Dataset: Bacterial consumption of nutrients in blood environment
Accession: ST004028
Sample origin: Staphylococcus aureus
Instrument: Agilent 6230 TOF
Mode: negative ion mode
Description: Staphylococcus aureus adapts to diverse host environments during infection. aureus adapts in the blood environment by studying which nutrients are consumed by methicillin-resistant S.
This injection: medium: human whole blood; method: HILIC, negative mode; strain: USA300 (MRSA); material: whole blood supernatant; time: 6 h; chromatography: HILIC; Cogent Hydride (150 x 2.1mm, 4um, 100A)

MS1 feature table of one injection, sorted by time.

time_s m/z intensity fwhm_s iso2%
630 172.948 8.1e3 17 -
630 300.072 7.5e3 28 -
631 558.805 1.1e4 101 -
631 696.778 6.5e3 96 -
631 270.882 6.1e3 66 -
632 694.778 1.0e4 96 -
632 271.078 9.3e3 7 -
632 778.742 8.3e3 100 -
632 644.769 7.0e3 117 -
632 162.943 6.5e3 27 -
633 269.085 3.2e4 20 -
634 474.842 1.1e4 97 -
634 307.064 8.3e3 18 -
634 1037.999 7.8e3 6 -
634 239.075 6.6e3 21 -
635 220.945 1.4e4 18 -
635 379.135 7.5e3 10 -
636 378.102 2.9e4 22 -
636 254.905 1.3e4 111 -
636 626.791 1.1e4 100 -
636 193.083 7.0e3 102 -
636 327.105 6.0e3 18 -
637 223.071 1.3e4 9 -
637 310.115 1.2e4 26 -
638 266.933 1.1e4 6 -
638 253.035 7.4e3 5 -
639 286.026 6.6e3 13 -
642 90.128 1.3e4 14 -
643 856.750 7.0e3 101 -
643 393.168 6.9e3 12 -
644 213.940 2.4e4 16 -
644 362.942 6.3e3 60 -
645 186.917 1.3e4 136 -
646 704.804 1.3e4 105 -
646 180.841 9.3e3 51 -
646 476.842 6.0e3 72 -
647 248.041 7.2e3 26 -
647 301.998 6.1e3 54 -
648 610.816 1.1e4 81 -
648 756.810 7.3e3 43 -
648 544.829 6.7e3 68 -
649 552.857 2.0e4 101 -
649 322.893 1.3e4 107 -
649 313.088 9.4e3 12 -
649 270.054 7.4e3 27 -
649 628.792 7.4e3 101 -
650 301.066 1.3e4 45 -
650 772.791 9.6e3 91 -
650 286.053 8.7e3 4 -
650 762.765 8.6e3 94 -
651 226.046 1.0e4 5 -
652 266.936 1.2e4 48 -
652 830.750 6.3e3 71 -
652 225.056 6.1e3 11 -
653 182.026 1.2e4 32 -
653 580.311 9.7e3 9 -
655 302.098 2.2e4 9 -
655 370.087 8.0e3 10 -
655 338.870 7.5e3 40 -
655 242.022 6.8e3 38 -
656 256.954 9.5e3 32 -
657 220.941 1.8e4 24 -
657 264.108 1.2e4 11 -
657 219.943 7.0e3 16 -
658 310.115 1.7e4 10 -
658 214.960 7.0e3 22 -
659 217.936 8.3e3 71 -
659 332.088 6.9e3 14 -
659 164.956 6.4e3 23 -
659 188.914 6.1e3 94 -
660 211.088 1.1e4 17 -
660 260.909 7.5e3 60 -
661 274.948 1.3e4 29 -
661 184.073 7.1e3 7 -
661 225.059 6.8e3 11 -
662 194.102 3.1e4 12 -
662 279.077 2.5e4 19 -
662 303.000 1.4e4 66 -
662 390.880 1.2e4 79 -
662 252.058 1.1e4 15 -
663 620.844 1.7e4 88 -
663 198.951 1.0e4 51 -
663 157.010 9.1e3 92 -
663 262.910 9.0e3 34 -
663 612.816 7.1e3 82 -
663 764.764 6.0e3 66 -
664 542.830 1.1e4 97 -
664 226.047 1.0e4 20 -
664 792.851 7.3e3 61 -
664 188.967 6.8e3 33 -
664 588.887 6.4e3 9 -
665 206.960 9.6e3 76 -
666 468.895 2.5e4 68 -
666 127.986 6.4e3 113 -
667 580.311 1.2e4 6 -
667 385.938 6.8e3 100 -
667 730.807 6.5e3 41 -
669 688.829 1.2e4 75 -
670 160.955 8.3e3 25 -
671 178.842 1.6e4 93 -
671 578.865 6.2e3 52 -
672 302.099 2.5e4 7 -
672 536.883 2.3e4 68 -
672 136.862 2.0e4 51 -
672 96.970 1.8e4 139 -
672 274.176 1.7e4 8 -
672 370.088 9.2e3 7 -
672 264.145 9.1e3 10 -
673 181.976 2.6e4 62 -
673 746.789 9.3e3 69 -
673 291.166 7.4e3 11 -
674 364.873 6.9e3 18 -
674 334.926 6.7e3 47 -
675 678.802 1.0e4 76 -
675 662.827 9.4e3 44 -
676 216.020 7.4e3 44 -
676 840.774 6.8e3 83 -
676 460.865 6.7e3 21 -
676 680.801 6.1e3 59 -
676 740.828 6.1e3 30 -
677 136.986 3.3e4 51 -
677 213.944 2.3e4 41 -
677 604.869 1.5e4 56 -
677 306.919 1.3e4 80 -
677 756.814 9.0e3 33 -
677 668.783 7.3e3 25 -
677 748.786 6.4e3 23 -
677 528.854 6.0e3 65 -
678 57.976 1.0e4 44 -
678 284.003 6.3e3 18 -
679 86.987 3.3e4 77 -
679 452.921 1.6e4 48 -
679 526.855 1.1e4 57 -
679 198.954 9.7e3 14 -
679 293.046 6.2e3 34 -
680 400.908 3.3e4 100 -
680 730.813 8.0e3 22 -
680 250.127 6.2e3 10 -
681 238.931 1.6e4 92 -
681 182.986 1.3e4 71 -
681 594.842 1.1e4 49 -
681 180.844 9.0e3 20 -
681 240.928 6.6e3 13 -
681 164.953 6.0e3 29 -
682 458.868 1.2e4 65 -
682 286.950 1.0e4 59 -
682 374.906 9.1e3 55 -
682 588.885 8.3e3 18 -
682 442.894 6.8e3 55 -
682 310.928 6.2e3 21 -
683 397.080 1.3e4 5 -
683 672.852 1.1e4 64 -
683 339.212 8.7e3 10 -
683 324.892 6.1e3 50 -
684 104.953 2.5e4 117 -
684 63.984 7.9e3 114 -
684 300.065 6.2e3 5 -
686 728.332 1.2e4 6 -
686 266.934 1.2e4 16 -
686 265.941 1.0e4 120 -
687 274.175 1.3e4 7 -
687 283.007 1.2e4 48 -
687 264.147 9.8e3 6 -
689 238.024 2.3e4 16 -
689 373.998 1.8e4 15 -
689 441.984 1.5e4 16 -
689 577.959 1.1e4 15 -
689 240.040 1.0e4 5 -
689 467.088 9.9e3 5 -
689 645.947 8.8e3 15 -
689 291.164 8.5e3 10 -
689 307.018 7.5e3 13 -
689 661.921 7.5e3 12 -
689 457.959 6.5e3 15 -
689 431.956 6.5e3 14 -
689 525.946 6.0e3 15 -
690 426.011 1.9e4 15 -
690 509.972 1.2e4 16 -
690 347.994 9.4e3 16 -
690 593.933 7.8e3 14 -
690 729.907 7.5e3 6 -
690 713.934 6.9e3 14 -
691 561.985 7.0e3 14 -
691 775.330 6.6e3 5 -
692 226.047 8.5e3 14 -
692 279.074 8.3e3 7 -
693 136.988 2.7e4 6 -
693 286.026 2.0e4 26 -
693 157.009 8.0e3 10 -
693 510.879 7.5e3 40 -
693 340.066 6.9e3 45 -
694 154.976 3.4e4 5 -
694 235.034 7.7e3 18 -
694 296.980 7.6e3 13 -
694 271.958 7.6e3 16 -
695 152.994 6.7e3 32 -
696 493.999 1.2e4 16 -
696 240.083 1.1e4 13 -
697 212.018 3.3e4 16 -
697 190.038 3.2e4 7 35
697 358.024 3.1e4 15 -
697 217.055 2.4e4 8 -
697 347.087 1.5e4 5 -
697 214.014 1.4e4 16 -
697 399.103 1.2e4 5 -
697 312.033 1.2e4 8 -
697 328.029 1.0e4 5 -
697 280.010 9.3e3 14 -
697 314.032 7.8e3 9 -
697 535.076 6.3e3 13 -
697 324.105 6.0e3 5 -
698 176.044 1.8e4 19 -
698 296.039 1.0e4 15 -
698 274.106 9.0e3 14 -
698 224.051 7.4e3 18 -
698 415.982 6.2e3 16 -
699 350.154 9.9e3 7 -
699 301.068 9.0e3 5 -
699 775.324 6.6e3 8 -
700 328.172 6.6e3 5 -
701 136.989 2.2e4 15 -
701 461.023 7.6e3 17 -
701 529.010 6.6e3 9 -
703 335.046 9.1e3 12 -
703 257.059 7.4e3 5 -
703 642.291 7.1e3 6 -
703 176.845 6.6e3 18 -
704 421.143 1.9e4 15 -
704 189.039 9.3e3 15 -
704 248.040 8.6e3 81 -
704 403.030 8.0e3 14 -
705 285.152 3.3e4 6 -
705 283.021 2.4e4 11 -
705 131.081 2.3e4 14 -
705 433.021 1.1e4 15 -
705 435.144 9.6e3 6 -
705 443.132 9.2e3 17 -
705 327.166 7.9e3 13 -
705 348.902 7.8e3 8 -
705 957.649 7.3e3 6 -
705 66.000 6.1e3 26 -
706 968.004 2.8e4 310 -
706 194.974 2.2e4 120 -
706 191.102 2.1e4 14 -
706 256.955 1.9e4 29 -
706 375.139 1.5e4 15 -
706 160.955 1.3e4 26 -
706 921.674 1.3e4 8 -
706 250.130 1.1e4 17 -
706 277.185 1.0e4 4 -
706 568.996 9.0e3 14 -
706 475.233 7.4e3 7 -
707 215.020 3.2e4 126 -
707 297.045 3.0e4 14 -
707 206.960 1.8e4 26 -
707 485.033 1.2e4 16 -
707 240.932 6.4e3 27 -
708 214.086 1.2e4 14 -
708 224.996 1.0e4 32 -
708 341.192 8.6e3 10 -
708 205.966 8.4e3 28 -
708 198.959 8.0e3 18 -
708 257.106 6.8e3 9 -
708 379.157 6.0e3 18 -
709 309.079 2.8e4 13 -
709 287.095 2.0e4 14 -
709 250.965 1.5e4 28 -
709 377.067 1.3e4 15 -
709 1021.610 1.2e4 11 -
709 301.070 1.1e4 8 -
709 299.050 9.8e3 15 -
709 445.054 9.2e3 14 -
709 393.041 8.5e3 14 -
709 367.049 7.0e3 7 -
709 513.040 6.1e3 15 -
710 172.947 1.7e4 61 -
710 209.077 1.4e4 15 -
710 325.057 9.2e3 10 -
710 197.023 6.8e3 25 -
711 296.979 1.1e4 17 -
711 301.065 9.2e3 7 -
711 168.077 7.2e3 10 -
711 304.054 7.0e3 9 -
711 111.005 6.1e3 16 -
712 112.040 2.8e4 34 -
712 274.948 2.6e4 28 -
712 145.976 1.9e4 28 -
712 339.219 1.6e4 14 -
712 295.045 1.4e4 26 -
713 120.038 3.5e4 81 -
713 203.055 3.4e4 13 -
713 145.044 3.2e4 22 -
713 237.087 3.0e4 28 -
713 231.075 2.1e4 13 -
713 349.060 2.0e4 15 -
713 417.047 1.8e4 15 -
713 90.129 1.6e4 5 -
713 156.962 1.6e4 29 -
713 308.152 1.5e4 7 -
713 365.036 1.2e4 19 -
713 283.077 1.2e4 6 -
713 501.008 1.1e4 15 -
713 243.082 9.8e3 11 -
713 553.021 8.6e3 14 -
713 334.929 7.2e3 38 -
713 475.236 7.0e3 4 -
713 251.096 6.6e3 25 -
713 585.132 6.4e3 11 -
713 300.062 6.3e3 14 -
713 636.982 6.3e3 11 -
714 286.952 2.3e4 17 -
714 213.955 2.0e4 14 -
714 291.203 2.0e4 5 -
714 205.049 1.2e4 12 -
714 449.158 1.2e4 12 -
714 188.968 1.1e4 32 -
714 243.085 8.6e3 7 -
714 517.256 7.5e3 53 -
714 289.053 7.3e3 6 -
715 318.116 2.3e4 35 -
715 89.024 1.5e4 30 -
715 194.967 1.3e4 8 -
715 288.949 1.2e4 24 -
715 226.045 1.2e4 25 -
715 271.956 1.2e4 17 -
715 275.043 9.4e3 10 -
715 273.952 9.3e3 25 -
715 1038.002 8.7e3 33 -
715 224.948 8.6e3 17 -
715 203.967 8.3e3 30 -
715 291.029 7.3e3 6 -
715 459.216 6.3e3 14 -
716 159.064 1.7e4 19 -
716 222.954 1.3e4 24 -
716 176.948 1.0e4 17 -
716 343.042 8.6e3 5 -
716 411.030 7.8e3 10 -
716 192.938 7.5e3 10 -
716 479.019 6.9e3 12 -
716 494.995 6.2e3 11 -
717 135.970 3.5e4 63 -
717 216.935 3.2e4 15 -
717 297.151 1.6e4 70 -
717 124.990 1.6e4 81 -
717 157.008 1.3e4 11 -
717 217.017 1.1e4 13 -
717 312.170 1.1e4 37 -
717 192.974 9.3e3 23 -
717 327.065 8.9e3 8 -
717 279.074 8.0e3 8 -
718 136.994 1.9e4 11 -
718 134.948 1.7e4 11 -
718 111.858 1.3e4 8 -
718 293.047 9.1e3 10 -
718 92.928 6.6e3 23 -
718 111.002 6.5e3 14 -
719 300.921 1.0e4 11 -
719 240.092 8.4e3 6 -
719 63.989 8.2e3 9 -
719 792.867 7.1e3 33 -
719 175.971 6.5e3 7 -
720 325.183 3.4e4 148 -
720 153.973 2.4e4 19 -
720 495.303 1.8e4 10 38
720 294.952 1.4e4 7 -
720 121.944 1.3e4 14 -
720 394.892 8.4e3 25 -
720 446.901 6.8e3 7 -
721 103.976 2.7e4 17 -
721 172.940 2.2e4 7 -
721 258.927 1.5e4 17 -
721 508.868 9.5e3 17 -
721 326.910 9.4e3 11 -
722 148.951 1.6e4 9 -
722 424.905 9.2e3 10 -
722 145.971 7.3e3 4 -
722 414.887 7.2e3 26 -
722 1055.866 6.6e3 10 -
722 612.826 6.6e3 29 -
722 528.864 6.4e3 8 -
722 398.907 6.1e3 7 -
723 330.922 8.7e3 10 -
723 292.937 8.6e3 31 -
723 334.918 7.3e3 9 -
723 522.321 7.1e3 10 -
723 243.948 6.4e3 19 -
723 482.870 6.4e3 7 -
724 190.928 2.3e4 11 -
724 284.929 1.9e4 11 -
724 280.937 1.5e4 10 -
724 440.886 1.4e4 78 -
724 638.827 7.0e3 8 -
725 164.835 2.9e4 9 -
725 256.944 1.7e4 9 -
725 215.012 1.3e4 10 -
725 308.929 1.0e4 9 -
725 189.932 8.2e3 17 -
725 158.846 7.9e3 7 -
725 238.859 7.1e3 5 -
725 346.899 6.4e3 25 -
